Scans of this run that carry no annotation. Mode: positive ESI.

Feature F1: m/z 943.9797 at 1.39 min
strong (>30%): 943.986
medium (5-30%): 940.957 857.586 850.781 830.346 826.725 719.578 688.780 597.628 586.364 578.862 565.662 462.942 455.022 416.925 371.075 240.983 149.059

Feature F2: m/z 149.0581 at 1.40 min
strong (>30%): 149.059
medium (5-30%): 105.034
weak (<5%): 146.017 136.109 130.007 106.038 95.053

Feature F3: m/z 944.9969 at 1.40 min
strong (>30%): 944.983 847.748 802.980 739.345 677.981 646.373 612.791 598.898 566.729 520.788 498.474 477.790 454.968 407.023 337.095 295.221 267.165 264.963

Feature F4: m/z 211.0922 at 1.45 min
strong (>30%): 149.060
medium (5-30%): 183.054 178.994 161.001 150.065 106.037 105.030

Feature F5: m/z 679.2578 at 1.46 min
strong (>30%): 365.136 337.104
medium (5-30%): 667.628 646.517 552.013 465.857 449.427 403.772 372.868 367.143 366.142 338.112 335.188
weak (<5%): 637.540 370.878 285.065 266.993 243.098

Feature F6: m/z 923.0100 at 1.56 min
strong (>30%): 923.016 789.992 677.977
medium (5-30%): 790.987 678.975 657.967 565.961 545.955 453.946 451.956 433.945 341.935 321.928 299.927 250.911 247.933 245.937 229.919

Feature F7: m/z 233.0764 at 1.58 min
strong (>30%): 233.076
medium (5-30%): 215.028 214.995 209.063 196.991 164.034 162.942 105.033
weak (<5%): 167.105 145.952

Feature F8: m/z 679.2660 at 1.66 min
strong (>30%): 365.134 337.103
medium (5-30%): 657.325 638.042 575.993 517.019 514.502 499.088 485.203 454.766 366.132 364.819 339.032 234.860 157.830
weak (<5%): 542.192 300.901 161.047

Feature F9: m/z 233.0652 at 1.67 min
strong (>30%): 226.947 217.071 214.969 209.136 197.005 181.007 179.000 158.938 150.055 144.988 142.931 105.035

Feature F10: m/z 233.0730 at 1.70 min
strong (>30%): 215.017 209.065 195.910 181.010 145.013 130.934 105.038 95.050
medium (5-30%): 197.009

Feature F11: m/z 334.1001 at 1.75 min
strong (>30%): 149.058
medium (5-30%): 334.098 150.062 105.031
weak (<5%): 294.029 290.215

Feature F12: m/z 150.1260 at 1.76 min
strong (>30%): 150.127
medium (5-30%): 148.061 139.045 137.081 132.000 105.045 105.033 104.131 99.000
weak (<5%): 135.097 128.021 126.998 123.079 106.032

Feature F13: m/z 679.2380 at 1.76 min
strong (>30%): 366.140 365.139 337.103
medium (5-30%): 451.942 393.889 367.141 338.107 336.007 267.058 185.045
weak (<5%): 528.936 391.104 376.979 368.136 365.845 312.866 202.004 164.076

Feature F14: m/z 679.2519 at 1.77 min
strong (>30%): 365.137 337.105
medium (5-30%): 478.993 366.142 365.099 338.103 337.049
weak (<5%): 570.036 500.918 495.787 470.975 463.028 375.895 373.091 343.858 301.160 270.979 164.983

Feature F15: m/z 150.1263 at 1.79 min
strong (>30%): 150.126 105.033
medium (5-30%): 135.102 106.039 88.017
weak (<5%): 132.005 121.990 111.077 104.007

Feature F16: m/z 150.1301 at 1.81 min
strong (>30%): 150.127 105.033
medium (5-30%): 135.104 122.019 104.933
weak (<5%): 132.928 99.005 77.039

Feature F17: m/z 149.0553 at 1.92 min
strong (>30%): 149.059
medium (5-30%): 105.034
weak (<5%): 138.091 134.099 132.929 106.037 104.014 88.954 84.962

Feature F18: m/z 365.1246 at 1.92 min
strong (>30%): 363.167 349.961 342.963 334.260 330.033 325.025 319.990 301.073 283.930 276.874 263.073 248.027 243.104 209.032 198.138 197.014 178.997 149.020

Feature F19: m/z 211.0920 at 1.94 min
strong (>30%): 149.060 105.034
medium (5-30%): 209.246 181.112 150.061 149.039 148.986 130.008 102.968

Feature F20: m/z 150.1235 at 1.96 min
strong (>30%): 150.127
medium (5-30%): 135.104 105.032
weak (<5%): 146.031 134.090 122.025 120.080 106.034 95.048 91.057

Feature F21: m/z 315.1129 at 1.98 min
strong (>30%): 149.059
medium (5-30%): 150.060 105.035

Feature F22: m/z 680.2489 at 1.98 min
strong (>30%): 365.135 337.103
medium (5-30%): 366.135 338.106 337.061
weak (<5%): 637.536 610.668 570.165 561.162 466.927 452.958 389.726 365.205 356.938 339.112 271.044 187.035 163.075

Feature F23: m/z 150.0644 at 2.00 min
strong (>30%): 106.037 105.033
medium (5-30%): 150.065 146.017 136.928 135.109 134.049 131.979 131.932 131.002 122.010 104.009

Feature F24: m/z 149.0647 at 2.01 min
strong (>30%): 105.033
medium (5-30%): 141.013 135.115 135.105 134.095 95.049

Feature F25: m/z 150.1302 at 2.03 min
strong (>30%): 150.128 105.033
medium (5-30%): 135.103 132.006 106.041 77.041
weak (<5%): 126.970 125.961

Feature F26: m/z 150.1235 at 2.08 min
strong (>30%): 135.102 105.033 85.966
medium (5-30%): 104.011 80.993

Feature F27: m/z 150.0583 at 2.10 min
strong (>30%): 135.109 132.000 105.033
medium (5-30%): 121.962 120.042 106.036 104.010 84.044 81.068

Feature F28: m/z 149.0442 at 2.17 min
strong (>30%): 105.032
medium (5-30%): 135.099 126.965 106.036

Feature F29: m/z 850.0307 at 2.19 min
strong (>30%): 808.000
medium (5-30%): 809.018 768.891 675.949 566.488 430.023 340.254 339.928 268.883
weak (<5%): 762.044 747.240 728.752 694.316 469.006 431.950 359.188 279.914 182.970

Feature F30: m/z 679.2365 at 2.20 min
strong (>30%): 366.141 365.135 337.104
medium (5-30%): 517.960 338.107 283.014
weak (<5%): 649.807 597.430 457.084 451.991 369.004 365.035 337.031 334.838 285.062 260.020 223.058 105.032

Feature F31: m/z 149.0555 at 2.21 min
strong (>30%): 105.034
medium (5-30%): 139.973 132.983 131.931 130.085 95.050

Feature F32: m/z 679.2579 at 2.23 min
strong (>30%): 365.135 337.107
medium (5-30%): 661.689 468.941 366.133 338.101
weak (<5%): 652.056 635.015 593.472 559.577 534.183 399.079 383.831 380.922 367.140 217.077 203.017 197.053

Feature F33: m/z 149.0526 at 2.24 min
strong (>30%): 105.032
medium (5-30%): 135.104 134.017 124.026 122.015 106.024 95.049

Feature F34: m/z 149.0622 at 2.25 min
strong (>30%): 149.059
medium (5-30%): 135.102 105.033
weak (<5%): 120.083 109.996 107.013 99.004 95.049 77.041

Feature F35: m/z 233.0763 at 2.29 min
strong (>30%): 233.077
medium (5-30%): 209.067 127.969 105.034
weak (<5%): 215.016 211.019 208.997 197.006 191.022 181.033 160.989

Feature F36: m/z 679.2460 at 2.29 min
strong (>30%): 365.132 337.106
medium (5-30%): 620.478 510.007 477.969 467.022 366.135 338.107
weak (<5%): 673.850 611.083 560.007 533.342 528.054 492.758 449.852 365.405 249.025 243.078

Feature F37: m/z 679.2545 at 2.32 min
strong (>30%): 365.134 337.105
medium (5-30%): 633.050 452.415 367.147 366.137 338.111
weak (<5%): 630.993 543.030 530.464 513.562 508.945 490.900 460.822 441.424 436.018 365.079 354.013

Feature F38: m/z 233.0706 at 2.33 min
strong (>30%): 218.071 215.021 209.066 105.029
medium (5-30%): 229.959 209.758 205.069 204.049 174.919 163.031

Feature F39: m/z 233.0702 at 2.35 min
strong (>30%): 223.205 219.040 206.982 179.001 105.031
medium (5-30%): 222.116 215.014 210.040 209.067 202.128 190.132 183.073 164.977 154.944 153.978

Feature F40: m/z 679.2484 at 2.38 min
strong (>30%): 365.137 337.105
medium (5-30%): 398.114 367.160 366.146 365.029 338.114 313.071
weak (<5%): 658.964 606.793 597.967 589.223 515.094 409.195 385.860 258.900 248.924 197.008

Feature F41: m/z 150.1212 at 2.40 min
strong (>30%): 135.106 105.034
medium (5-30%): 131.976 123.079 122.023 106.038 96.056 93.071 86.910

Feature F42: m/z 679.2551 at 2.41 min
strong (>30%): 366.141 365.138 337.104
medium (5-30%): 367.139 338.113
weak (<5%): 638.549 497.343 488.819 475.143 348.196

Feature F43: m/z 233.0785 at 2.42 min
strong (>30%): 233.077
medium (5-30%): 215.028 209.071 105.034
weak (<5%): 220.032 214.988 213.993 199.012 197.013 190.963 173.938 172.995 172.914 160.954 137.005 106.033

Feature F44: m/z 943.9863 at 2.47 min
strong (>30%): 943.985
medium (5-30%): 940.989 909.939 886.218 719.849 681.502 640.078 574.759 538.536 508.439 414.418 396.437 384.000 337.105 234.080 233.051 147.075 129.046

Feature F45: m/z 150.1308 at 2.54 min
strong (>30%): 150.128 105.033
medium (5-30%): 147.031 135.101 132.010
weak (<5%): 106.035

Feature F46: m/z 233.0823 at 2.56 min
strong (>30%): 228.964 228.005 219.074 218.069 216.051 215.022 197.011 191.943 163.071 145.020

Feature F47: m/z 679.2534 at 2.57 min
strong (>30%): 365.136 337.103
medium (5-30%): 603.744 483.406 366.140 365.073 338.109 294.926
weak (<5%): 658.642 580.954 552.716 507.467 497.423 435.965 411.303 368.437 337.064 250.907

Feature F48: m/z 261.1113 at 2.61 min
strong (>30%): 261.110
medium (5-30%): 249.034 234.990 221.984 215.021 204.054 179.008 155.041 126.016 124.990
weak (<5%): 197.010 160.992

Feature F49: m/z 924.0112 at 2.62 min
strong (>30%): 922.010
medium (5-30%): 789.992 677.976
weak (<5%): 565.963 247.932

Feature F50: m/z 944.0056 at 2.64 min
strong (>30%): 943.994
medium (5-30%): 837.387 807.805 759.653 727.921 710.123 685.619 588.745 550.635 503.083 458.901 437.765 377.072 367.143 345.028 337.108 274.045 129.052

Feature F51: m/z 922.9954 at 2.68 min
strong (>30%): 789.992 677.979
medium (5-30%): 807.993 790.999 678.972 657.970 565.963 545.955 454.933 453.949 433.941 411.941 321.929 319.935 250.916 249.929 247.930 229.920

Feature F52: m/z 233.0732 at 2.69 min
strong (>30%): 233.076
medium (5-30%): 207.049 197.016 181.046 134.041 105.019 93.025
weak (<5%): 216.096 209.989 163.074 149.942

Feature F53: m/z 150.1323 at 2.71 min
strong (>30%): 135.104 105.034
medium (5-30%): 134.093 132.002 120.070

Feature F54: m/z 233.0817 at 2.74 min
strong (>30%): 233.079
medium (5-30%): 222.083 209.071 204.974 146.049 105.033
weak (<5%): 218.069 215.028 209.030 197.020 179.002

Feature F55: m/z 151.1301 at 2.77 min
strong (>30%): 151.134 136.019 135.106 133.932 131.927 84.959
medium (5-30%): 146.030 134.095

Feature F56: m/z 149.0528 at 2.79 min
strong (>30%): 105.033
medium (5-30%): 135.101 134.096 132.006

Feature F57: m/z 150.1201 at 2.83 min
strong (>30%): 135.103 105.033
medium (5-30%): 121.055 110.008 106.037

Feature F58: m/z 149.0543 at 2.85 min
strong (>30%): 105.032
medium (5-30%): 136.106 134.009 131.930 130.008 105.071 95.051 79.041

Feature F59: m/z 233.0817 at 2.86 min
strong (>30%): 218.074 209.049 198.019 105.034
medium (5-30%): 223.020 220.062 215.018 211.998 197.007 193.046 191.017 167.957 165.006 163.032

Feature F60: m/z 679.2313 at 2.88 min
strong (>30%): 365.137 337.101
medium (5-30%): 366.144 338.105 337.056 105.029
weak (<5%): 548.824 504.930 334.903

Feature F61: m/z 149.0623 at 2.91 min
strong (>30%): 149.059
medium (5-30%): 105.034
weak (<5%): 136.108 134.096 132.003 102.962 90.902 87.045

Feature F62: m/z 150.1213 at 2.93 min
strong (>30%): 135.107 105.033
medium (5-30%): 132.011 117.032 106.034 99.001 89.062

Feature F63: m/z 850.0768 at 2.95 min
strong (>30%): 808.003
medium (5-30%): 810.007 809.000 807.919 807.849 688.942 678.812 663.121 561.961 543.974 530.014 391.937 313.148 287.970 261.107 261.086 247.931 246.910

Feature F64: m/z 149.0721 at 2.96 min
strong (>30%): 105.033
medium (5-30%): 136.101 135.102 132.008 131.048 122.020 102.014 99.001 95.083 85.048

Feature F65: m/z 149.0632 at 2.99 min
strong (>30%): 105.035
medium (5-30%): 137.045 135.097 119.070 98.985 77.040

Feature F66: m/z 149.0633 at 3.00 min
strong (>30%): 105.033
medium (5-30%): 144.984 135.110 132.005 130.928 120.985 105.003 95.048 88.951 78.996 78.041

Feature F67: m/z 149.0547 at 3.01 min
strong (>30%): 105.033
medium (5-30%): 143.997 135.101 94.064

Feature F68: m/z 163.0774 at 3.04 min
strong (>30%): 163.076 105.033
medium (5-30%): 133.976 127.093 120.070 119.011 101.107

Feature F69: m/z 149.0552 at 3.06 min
strong (>30%): 105.034
medium (5-30%): 135.106 135.076 122.015 120.018 117.042 108.971 105.006 77.033

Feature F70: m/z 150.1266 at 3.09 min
strong (>30%): 150.126
medium (5-30%): 135.106 105.034
weak (<5%): 122.016 107.037 106.034 80.989

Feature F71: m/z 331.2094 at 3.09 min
strong (>30%): 149.059
medium (5-30%): 331.213 329.190 215.031 150.063 105.033 95.051 81.071
weak (<5%): 329.661 329.120 284.925 269.053 250.912 249.058 248.118 223.025 214.946 210.913

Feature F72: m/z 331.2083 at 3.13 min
strong (>30%): 331.210 149.059
medium (5-30%): 329.195
weak (<5%): 150.058 100.941

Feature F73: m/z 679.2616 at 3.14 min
strong (>30%): 366.137 365.137 337.103
medium (5-30%): 338.106
weak (<5%): 648.040 637.529 619.179 606.435 550.878 550.123 519.934 516.308 513.836 488.911 348.992 333.996 243.096 203.861

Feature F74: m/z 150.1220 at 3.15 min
strong (>30%): 135.104 105.033
medium (5-30%): 136.970 122.098 122.023 121.023

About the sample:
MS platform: maXis
Sample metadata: run type: blank
Data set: Danone fermentation study
